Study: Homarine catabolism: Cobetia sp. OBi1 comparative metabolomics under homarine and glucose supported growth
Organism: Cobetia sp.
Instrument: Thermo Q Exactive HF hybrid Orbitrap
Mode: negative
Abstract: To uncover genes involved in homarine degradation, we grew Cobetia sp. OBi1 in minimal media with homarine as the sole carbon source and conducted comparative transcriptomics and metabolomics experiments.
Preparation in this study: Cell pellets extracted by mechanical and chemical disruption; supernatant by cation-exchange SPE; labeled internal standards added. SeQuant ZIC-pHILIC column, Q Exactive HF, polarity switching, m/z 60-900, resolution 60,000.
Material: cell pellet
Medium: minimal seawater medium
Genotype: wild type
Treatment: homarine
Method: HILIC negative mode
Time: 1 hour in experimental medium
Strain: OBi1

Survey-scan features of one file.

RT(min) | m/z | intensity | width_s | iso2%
4.11 | 101.023 | 4.4e5 | 29 | -
4.17 | 106.040 | 3.8e6 | 6 | -
4.17 | 132.056 | 3.4e5 | 6 | -
4.19 | 114.935 | 6.0e5 | 38 | -
4.21 | 300.871 | 7.0e5 | 8 | -
4.22 | 61.987 | 2.2e6 | 4 | -
4.24 | 120.056 | 2.9e5 | 5 | -
4.26 | 96.976 | 7.5e5 | 6 | -
4.31 | 126.877 | 8.3e5 | 11 | -
4.31 | 126.536 | 4.7e5 | 6 | -
4.31 | 61.001 | 4.4e5 | 7 | -
4.32 | 256.237 | 3.5e5 | 268 | -
4.34 | 61.001 | 8.8e5 | 22 | -
4.36 | 62.996 | 8.9e6 | 53 | -
4.36 | 126.930 | 1.0e6 | 20 | -
4.36 | 127.274 | 6.6e5 | 8 | -
4.36 | 126.536 | 6.4e5 | 11 | -
4.36 | 61.115 | 4.1e5 | 29 | -
4.36 | 84.008 | 3.7e5 | 60 | -
4.38 | 188.905 | 1.3e7 | 22 | -
4.38 | 61.996 | 1.2e6 | 27 | -
4.38 | 324.871 | 7.4e5 | 17 | -
4.38 | 271.844 | 6.2e5 | 11 | -
4.38 | 215.838 | 5.8e5 | 43 | -
4.38 | 648.256 | 4.1e5 | 23 | -
4.38 | 261.097 | 3.3e5 | 26 | -
4.39 | 255.233 | 1.7e6 | 408 | -
4.39 | 276.799 | 7.3e5 | 22 | -
4.41 | 126.904 | 5.8e8 | 19 | -
4.41 | 248.973 | 1.2e7 | 470 | -
4.41 | 61.995 | 1.1e7 | 46 | -
4.41 | 299.876 | 2.8e6 | 22 | -
4.41 | 80.964 | 1.8e6 | 17 | -
4.41 | 327.907 | 1.5e6 | 23 | -
4.41 | 312.871 | 1.0e6 | 30 | -
4.41 | 254.818 | 1.0e6 | 17 | -
4.41 | 318.738 | 8.1e5 | 38 | -
4.41 | 112.998 | 4.3e5 | 120 | -
4.41 | 215.074 | 2.8e5 | 32 | -
4.41 | 284.268 | 2.8e5 | 208 | -
4.41 | 210.059 | 2.8e5 | 17 | -
4.42 | 380.714 | 2.3e6 | 18 | -
4.42 | 205.160 | 4.3e5 | 449 | -
4.48 | 316.739 | 1.9e6 | 35 | -
4.48 | 283.265 | 1.2e6 | 407 | -
4.48 | 75.008 | 6.9e5 | 59 | -
4.49 | 61.987 | 7.2e6 | 16 | -
4.49 | 270.813 | 5.2e6 | 26 | -
4.49 | 126.931 | 7.4e5 | 11 | -
4.49 | 92.024 | 5.4e5 | 4 | -
4.49 | 85.028 | 3.1e5 | 191 | -
4.51 | 498.836 | 1.6e6 | 30 | -
4.51 | 226.830 | 4.7e5 | 28 | -
4.51 | 249.977 | 2.9e5 | 279 | -
4.56 | 106.040 | 6.8e6 | 4 | -
4.56 | 107.035 | 1.0e6 | 4 | -
4.56 | 132.056 | 5.5e5 | 9 | -
4.56 | 145.051 | 4.9e5 | 7 | -
4.56 | 266.090 | 4.5e5 | 28 | -
4.56 | 142.899 | 4.2e5 | 4 | -
4.56 | 120.056 | 3.9e5 | 6 | -
4.56 | 105.045 | 3.2e5 | 8 | -
4.59 | 96.976 | 7.4e5 | 21 | -
4.59 | 96.959 | 5.9e5 | 71 | -
4.63 | 80.964 | 1.8e6 | 7 | -
4.64 | 261.960 | 1.4e6 | 18 | -
4.64 | 389.872 | 5.4e5 | 9 | -
4.66 | 139.032 | 9.9e5 | 31 | -
4.66 | 180.094 | 4.8e5 | 34 | -
4.71 | 300.871 | 4.4e5 | 20 | -
4.72 | 106.040 | 9.2e6 | 4 | -
4.72 | 107.035 | 1.4e6 | 8 | -
4.72 | 109.040 | 1.2e6 | 8 | -
4.72 | 65.013 | 8.5e5 | 5 | -
4.72 | 91.029 | 8.5e5 | 4 | -
4.72 | 82.040 | 7.9e5 | 5 | -
4.72 | 92.024 | 7.1e5 | 6 | -
4.72 | 145.051 | 5.6e5 | 8 | -
4.72 | 105.045 | 3.7e5 | 4 | -
4.72 | 68.013 | 3.5e5 | 5 | -
4.72 | 121.051 | 3.5e5 | 9 | -
4.72 | 136.051 | 3.4e5 | 4 | -
4.72 | 123.055 | 3.0e5 | 5 | -
4.72 | 81.045 | 3.0e5 | 5 | -
4.72 | 111.055 | 2.9e5 | 9 | -
4.72 | 110.035 | 2.9e5 | 5 | -
4.72 | 148.051 | 2.9e5 | 9 | -
4.72 | 76.987 | 2.8e5 | 8 | -
4.72 | 150.066 | 2.8e5 | 8 | -
4.72 | 82.029 | 2.8e5 | 9 | -
4.74 | 443.644 | 4.9e5 | 18 | -
4.74 | 394.002 | 3.3e5 | 18 | -
4.76 | 179.087 | 3.4e6 | 37 | -
4.79 | 134.046 | 8.1e6 | 31 | -
4.79 | 132.056 | 7.3e5 | 4 | -
4.80 | 218.103 | 3.0e5 | 49 | -
4.85 | 61.987 | 2.5e6 | 7 | -
4.92 | 61.001 | 3.6e5 | 25 | -
5.02 | 65.013 | 6.2e5 | 4 | -
5.02 | 82.040 | 5.1e5 | 4 | -
5.02 | 92.024 | 4.2e5 | 5 | -
5.03 | 154.947 | 4.2e5 | 29 | -
5.11 | 172.957 | 1.4e6 | 29 | -
5.13 | 103.039 | 1.2e7 | 47 | -
5.28 | 75.008 | 4.6e5 | 8 | -
5.33 | 114.935 | 5.9e5 | 38 | -
5.43 | 160.061 | 1.4e6 | 45 | -
5.43 | 75.008 | 4.5e5 | 28 | -
5.48 | 114.935 | 6.8e5 | 10 | -
5.48 | 123.027 | 3.0e5 | 75 | -
5.51 | 116.933 | 3.2e5 | 68 | -
5.52 | 106.040 | 6.9e6 | 4 | -
5.52 | 107.035 | 8.9e5 | 4 | -
5.52 | 109.040 | 8.0e5 | 4 | -
5.52 | 91.029 | 6.6e5 | 4 | -
5.52 | 82.040 | 5.3e5 | 4 | -
5.52 | 132.056 | 4.8e5 | 4 | -
5.52 | 65.013 | 4.6e5 | 4 | -
5.52 | 92.024 | 4.4e5 | 4 | -
5.52 | 145.051 | 4.3e5 | 4 | -
5.52 | 120.056 | 3.2e5 | 4 | -
5.55 | 89.023 | 2.9e5 | 22 | -
5.57 | 122.024 | 4.2e6 | 86 | -
5.57 | 114.935 | 7.0e5 | 4 | -
5.58 | 198.040 | 5.6e5 | 25 | -
5.60 | 61.987 | 1.6e6 | 15 | -
5.60 | 111.019 | 3.0e5 | 8 | -
5.61 | 170.084 | 2.8e5 | 24 | -
5.63 | 137.043 | 1.7e6 | 29 | -
5.63 | 92.049 | 1.3e6 | 31 | -
5.63 | 91.039 | 3.1e5 | 9 | -
5.64 | 139.058 | 3.7e5 | 29 | -
5.67 | 110.060 | 6.4e5 | 24 | -
5.67 | 177.066 | 4.4e5 | 30 | -
5.69 | 136.040 | 2.2e7 | 29 | -
5.69 | 229.098 | 1.3e6 | 24 | -
5.69 | 114.935 | 7.9e5 | 7 | -
5.69 | 116.933 | 3.5e5 | 42 | -
5.73 | 106.040 | 4.4e6 | 5 | -
5.73 | 107.035 | 6.0e5 | 5 | -
5.73 | 82.040 | 4.8e5 | 4 | -
5.73 | 65.013 | 4.7e5 | 5 | -
5.73 | 92.024 | 3.6e5 | 5 | -
5.73 | 132.056 | 3.1e5 | 5 | -
5.76 | 96.959 | 6.3e5 | 32 | -
5.82 | 114.935 | 8.1e5 | 14 | -
5.84 | 103.039 | 3.6e5 | 5 | -
5.85 | 243.062 | 7.5e5 | 29 | -
5.93 | 61.987 | 1.4e6 | 5 | -
5.95 | 111.019 | 7.8e5 | 31 | -
5.96 | 114.935 | 7.1e5 | 7 | -
5.96 | 75.008 | 4.0e5 | 9 | -
6.01 | 106.040 | 3.2e6 | 5 | -
6.01 | 61.987 | 1.4e6 | 9 | -
6.01 | 107.035 | 4.6e5 | 5 | -
6.10 | 114.935 | 7.4e5 | 21 | -
6.15 | 61.987 | 1.4e6 | 6 | -
6.15 | 75.008 | 3.9e5 | 8 | -
6.15 | 116.928 | 2.9e5 | 14 | -
6.21 | 61.987 | 1.4e6 | 4 | -
6.30 | 61.987 | 1.4e6 | 4 | -
6.31 | 96.959 | 3.3e5 | 5 | -
6.33 | 75.008 | 4.2e5 | 11 | -
6.39 | 116.933 | 2.9e5 | 19 | -
6.42 | 80.964 | 1.9e6 | 103 | -
6.42 | 75.008 | 4.1e5 | 6 | -
6.46 | 114.935 | 6.6e5 | 70 | -
6.47 | 61.987 | 2.0e6 | 6 | -
6.52 | 82.040 | 2.9e5 | 25 | -
6.52 | 92.024 | 2.8e5 | 9 | -
6.61 | 61.987 | 1.7e6 | 9 | -
6.65 | 126.997 | 1.4e6 | 42 | -
6.73 | 61.987 | 1.8e6 | 16 | -
6.76 | 337.907 | 4.4e5 | 105 | -
6.89 | 132.056 | 3.1e5 | 12 | -
6.96 | 76.969 | 1.4e6 | 508 | -
6.96 | 116.928 | 3.8e5 | 48 | -
6.98 | 61.001 | 3.1e5 | 28 | -
7.01 | 61.987 | 2.0e6 | 8 | -
7.02 | 96.959 | 5.2e5 | 51 | -
7.06 | 61.987 | 2.0e6 | 5 | -
7.11 | 151.062 | 3.3e5 | 26 | -
7.12 | 173.957 | 3.2e5 | 70 | -
7.15 | 61.987 | 2.2e6 | 25 | -
7.15 | 232.925 | 4.0e5 | 57 | -
7.17 | 172.957 | 3.4e6 | 70 | -
7.17 | 166.054 | 1.5e6 | 174 | -
7.17 | 95.979 | 1.3e6 | 267 | -
7.17 | 116.928 | 3.9e5 | 18 | -
7.18 | 96.976 | 8.6e5 | 191 | -
7.22 | 154.947 | 9.6e5 | 72 | -
7.28 | 94.980 | 2.3e7 | 509 | -
7.28 | 75.008 | 4.6e5 | 8 | -
7.41 | 65.013 | 2.9e5 | 5 | -
7.52 | 75.008 | 5.1e5 | 92 | -
7.55 | 107.035 | 6.1e5 | 7 | -
7.55 | 132.056 | 3.2e5 | 14 | -
7.65 | 61.997 | 4.4e5 | 5 | -
7.66 | 178.844 | 2.9e5 | 41 | -
7.75 | 140.918 | 3.9e6 | 47 | -
7.75 | 301.684 | 6.1e5 | 54 | -
7.75 | 305.680 | 3.8e5 | 53 | -
7.75 | 180.842 | 3.0e5 | 39 | -
7.77 | 80.916 | 3.0e7 | 44 | -
7.77 | 78.918 | 2.5e7 | 43 | -
7.77 | 61.987 | 1.4e6 | 6 | -
7.77 | 218.896 | 2.9e5 | 41 | -
7.87 | 114.935 | 3.8e5 | 7 | -
7.91 | 142.916 | 4.0e6 | 47 | -
7.91 | 96.976 | 7.8e5 | 68 | -
7.92 | 80.964 | 1.5e6 | 52 | -
7.96 | 112.998 | 3.1e5 | 75 | -
7.98 | 61.987 | 1.9e6 | 27 | -
7.98 | 61.001 | 4.4e5 | 56 | -
7.99 | 107.035 | 5.5e5 | 12 | -
8.03 | 358.874 | 3.4e5 | 43 | -
8.03 | 356.876 | 3.3e5 | 42 | -
8.03 | 167.851 | 3.1e5 | 55 | -
8.05 | 114.935 | 3.2e5 | 13 | -
8.08 | 303.682 | 7.2e5 | 54 | -
8.10 | 180.827 | 3.0e5 | 51 | -
8.12 | 254.882 | 2.2e6 | 70 | -
8.12 | 252.884 | 2.1e6 | 70 | -
8.12 | 182.825 | 5.0e5 | 54 | -
8.12 | 169.849 | 4.4e5 | 57 | -
8.17 | 107.035 | 6.1e5 | 10 | -
8.17 | 109.040 | 5.6e5 | 5 | -
8.17 | 96.959 | 4.3e5 | 63 | -
8.17 | 91.029 | 3.2e5 | 10 | -
8.17 | 65.013 | 3.0e5 | 4 | -
8.24 | 242.078 | 4.4e5 | 16 | -
8.24 | 330.862 | 4.0e5 | 70 | -
8.26 | 332.860 | 4.5e5 | 39 | -
8.38 | 123.901 | 3.4e5 | 26 | -
8.41 | 132.056 | 3.1e5 | 23 | -
8.43 | 153.039 | 1.5e6 | 14 | -
8.44 | 61.987 | 1.5e6 | 5 | -
8.51 | 92.927 | 3.8e5 | 6 | -
8.51 | 258.983 | 3.4e5 | 81 | -
8.51 | 135.944 | 3.0e5 | 129 | -
8.55 | 61.987 | 1.6e6 | 4 | -
8.58 | 260.981 | 3.5e5 | 60 | -
8.60 | 151.025 | 6.4e5 | 17 | -
8.61 | 169.833 | 4.3e5 | 36 | -
8.70 | 167.836 | 3.5e5 | 36 | -
8.75 | 208.934 | 3.4e6 | 64 | -
8.75 | 106.040 | 2.3e6 | 11 | -
8.75 | 210.931 | 1.3e6 | 65 | -
8.77 | 209.934 | 3.3e5 | 65 | -
8.85 | 61.987 | 2.3e6 | 19 | -
8.92 | 330.919 | 5.9e5 | 40 | 44
8.92 | 312.909 | 3.6e5 | 53 | -
8.98 | 61.987 | 2.7e6 | 8 | -
9.10 | 246.057 | 4.0e5 | 85 | -
9.13 | 80.964 | 6.1e5 | 23 | -
9.16 | 282.085 | 4.5e5 | 16 | -
9.18 | 318.062 | 4.2e5 | 14 | 42
9.24 | 105.018 | 3.6e5 | 15 | -
9.26 | 232.925 | 3.2e5 | 59 | -
9.27 | 80.974 | 2.9e5 | 29 | -
9.31 | 286.912 | 5.1e5 | 61 | -
9.40 | 215.033 | 2.1e6 | 63 | 34
9.41 | 159.077 | 3.4e7 | 15 | 1
9.41 | 92.927 | 1.2e6 | 79 | -
9.41 | 197.051 | 7.6e5 | 14 | -
9.44 | 115.087 | 3.0e5 | 16 | -
9.46 | 94.924 | 8.7e5 | 59 | -
9.46 | 112.998 | 3.1e5 | 41 | -
9.47 | 141.066 | 1.4e7 | 13 | -
9.47 | 195.054 | 2.3e6 | 14 | -
9.47 | 128.034 | 5.3e5 | 17 | -
9.49 | 177.043 | 2.4e6 | 13 | 33
9.58 | 80.974 | 3.5e5 | 22 | -
9.70 | 167.020 | 6.2e5 | 16 | -
9.70 | 201.088 | 3.2e5 | 19 | -
9.73 | 125.945 | 4.0e5 | 19 | -
9.78 | 72.942 | 5.5e6 | 34 | -
9.78 | 140.975 | 1.3e6 | 21 | -
9.78 | 193.979 | 7.1e5 | 24 | -
9.78 | 123.948 | 4.4e5 | 19 | -
9.80 | 70.945 | 6.4e6 | 33 | -
9.80 | 142.972 | 1.3e6 | 19 | -
9.80 | 74.939 | 1.2e6 | 32 | -
9.80 | 87.972 | 1.1e6 | 21 | -
9.80 | 195.976 | 9.9e5 | 23 | -
9.80 | 89.969 | 8.0e5 | 21 | -
9.80 | 197.973 | 5.1e5 | 23 | -
9.80 | 144.969 | 4.2e5 | 20 | -
9.80 | 80.974 | 3.4e5 | 7 | -
9.84 | 80.974 | 3.1e5 | 10 | -
9.91 | 208.934 | 2.8e6 | 8 | -
9.91 | 210.931 | 1.1e6 | 8 | -
9.91 | 94.924 | 7.6e5 | 20 | -
9.91 | 286.912 | 4.4e5 | 7 | -
9.91 | 209.934 | 2.9e5 | 6 | -
9.92 | 96.969 | 4.9e7 | 71 | 38
9.92 | 215.033 | 1.8e6 | 11 | -
9.94 | 161.058 | 3.3e5 | 7 | -
9.95 | 160.061 | 8.0e7 | 8 | 1
9.95 | 142.050 | 1.2e7 | 8 | 1
9.95 | 61.987 | 7.4e6 | 54 | -
9.95 | 116.071 | 6.2e6 | 8 | 1
9.95 | 132.867 | 9.3e5 | 88 | -
9.95 | 132.953 | 4.8e5 | 7 | -
9.97 | 245.043 | 3.8e6 | 10 | 2
9.97 | 130.956 | 1.2e6 | 7 | -
9.97 | 134.894 | 8.4e5 | 13 | -
9.97 | 134.864 | 6.1e5 | 88 | -
9.97 | 217.030 | 6.1e5 | 11 | 9
9.97 | 61.001 | 3.4e5 | 7 | -
9.97 | 136.862 | 3.2e5 | 85 | -
9.98 | 175.061 | 7.6e6 | 8 | 1
9.98 | 218.020 | 6.3e5 | 9 | 34
10.00 | 169.833 | 6.7e5 | 7 | -
10.00 | 167.836 | 5.4e5 | 7 | -
10.00 | 171.831 | 3.1e5 | 7 | -
10.05 | 80.964 | 1.2e6 | 45 | -
10.05 | 343.113 | 4.0e5 | 10 | -
10.06 | 334.027 | 5.2e5 | 10 | 6
10.06 | 182.043 | 3.3e5 | 10 | -
10.08 | 61.987 | 3.7e6 | 11 | -
10.08 | 107.035 | 6.7e5 | 12 | -
10.14 | 116.928 | 3.1e5 | 11 | -
10.18 | 286.912 | 3.7e5 | 33 | -
10.18 | 118.050 | 3.2e5 | 13 | -
10.19 | 123.901 | 5.7e5 | 139 | -
10.24 | 128.032 | 1.4e6 | 15 | -
10.24 | 166.054 | 6.0e5 | 41 | -
10.24 | 404.559 | 2.8e5 | 22 | -
10.28 | 61.987 | 2.7e6 | 16 | -
10.41 | 172.957 | 4.7e6 | 32 | -
10.42 | 109.040 | 5.6e5 | 41 | -
10.46 | 154.947 | 1.4e6 | 32 | -
10.46 | 232.925 | 5.9e5 | 32 | -
10.46 | 173.957 | 4.8e5 | 33 | 3
10.46 | 115.003 | 3.8e5 | 7 | -
10.46 | 194.940 | 3.5e5 | 30 | -
10.48 | 310.903 | 2.8e5 | 30 | -
10.49 | 116.928 | 3.7e5 | 32 | -
10.55 | 174.954 | 3.3e5 | 33 | -
10.58 | 95.979 | 1.2e6 | 46 | -
10.66 | 441.038 | 6.5e5 | 6 | -
10.67 | 195.051 | 3.1e5 | 10 | -
10.71 | 61.987 | 2.7e6 | 13 | -
10.72 | 80.964 | 1.5e6 | 5 | -
10.72 | 132.056 | 4.2e5 | 8 | -
10.74 | 106.040 | 2.7e6 | 8 | -
10.74 | 109.040 | 5.8e5 | 8 | -
10.74 | 61.115 | 2.9e5 | 16 | -
10.77 | 91.058 | 4.6e5 | 12 | -
10.77 | 88.039 | 2.8e5 | 13 | -
10.79 | 61.987 | 2.9e6 | 42 | -
10.82 | 267.072 | 1.8e8 | 12 | 2
10.82 | 535.152 | 2.5e7 | 13 | 5
10.82 | 289.055 | 9.4e5 | 16 | -
10.82 | 237.062 | 7.2e5 | 14 | -
10.82 | 61.001 | 6.8e5 | 20 | -
10.83 | 557.134 | 5.0e5 | 20 | -
10.83 | 241.012 | 3.9e5 | 11 | -
10.85 | 288.121 | 4.0e5 | 11 | -
10.87 | 75.008 | 3.8e5 | 230 | -
10.90 | 145.061 | 3.3e5 | 13 | -
10.91 | 65.013 | 2.9e5 | 5 | -
10.93 | 142.050 | 1.5e6 | 12 | -
10.93 | 96.959 | 5.3e5 | 177 | -
10.93 | 98.060 | 3.2e5 | 9 | -
10.98 | 165.019 | 1.7e6 | 10 | -
10.98 | 441.038 | 9.3e5 | 7 | 9
10.98 | 121.029 | 6.8e5 | 11 | -
10.98 | 112.998 | 3.5e5 | 135 | -
10.99 | 95.979 | 1.6e6 | 104 | -
10.99 | 76.969 | 1.5e6 | 132 | -
11.03 | 94.980 | 3.0e7 | 148 | 3
11.04 | 157.061 | 6.2e6 | 12 | -
11.07 | 155.059 | 2.9e5 | 27 | -
11.09 | 331.028 | 3.0e5 | 11 | -
11.12 | 346.056 | 4.5e5 | 17 | -
11.12 | 65.013 | 4.0e5 | 4 | -
11.15 | 351.042 | 7.1e5 | 17 | -
11.15 | 208.934 | 6.0e5 | 24 | -
11.17 | 172.957 | 5.6e6 | 24 | 6
11.18 | 232.925 | 6.8e5 | 22 | -
11.20 | 173.957 | 5.6e5 | 24 | -
11.22 | 154.947 | 1.6e6 | 24 | -
11.22 | 662.103 | 4.4e5 | 11 | 8
11.22 | 310.903 | 3.0e5 | 21 | -
11.35 | 96.959 | 5.0e5 | 41 | -
11.37 | 188.056 | 3.7e5 | 13 | -
11.40 | 267.073 | 3.4e6 | 4 | -
11.40 | 126.904 | 2.6e6 | 3 | -
11.40 | 80.916 | 5.7e5 | 3 | -
11.40 | 78.918 | 4.5e5 | 4 | -
11.40 | 215.033 | 3.6e5 | 5 | -
11.41 | 214.048 | 4.8e6 | 13 | 1
11.45 | 320.012 | 7.6e5 | 17 | -
11.46 | 168.027 | 5.4e5 | 20 | -
11.49 | 146.045 | 4.0e7 | 13 | 1
11.49 | 102.055 | 4.3e6 | 13 | -
11.49 | 128.034 | 3.7e6 | 14 | -
11.54 | 500.203 | 1.1e6 | 10 | 3
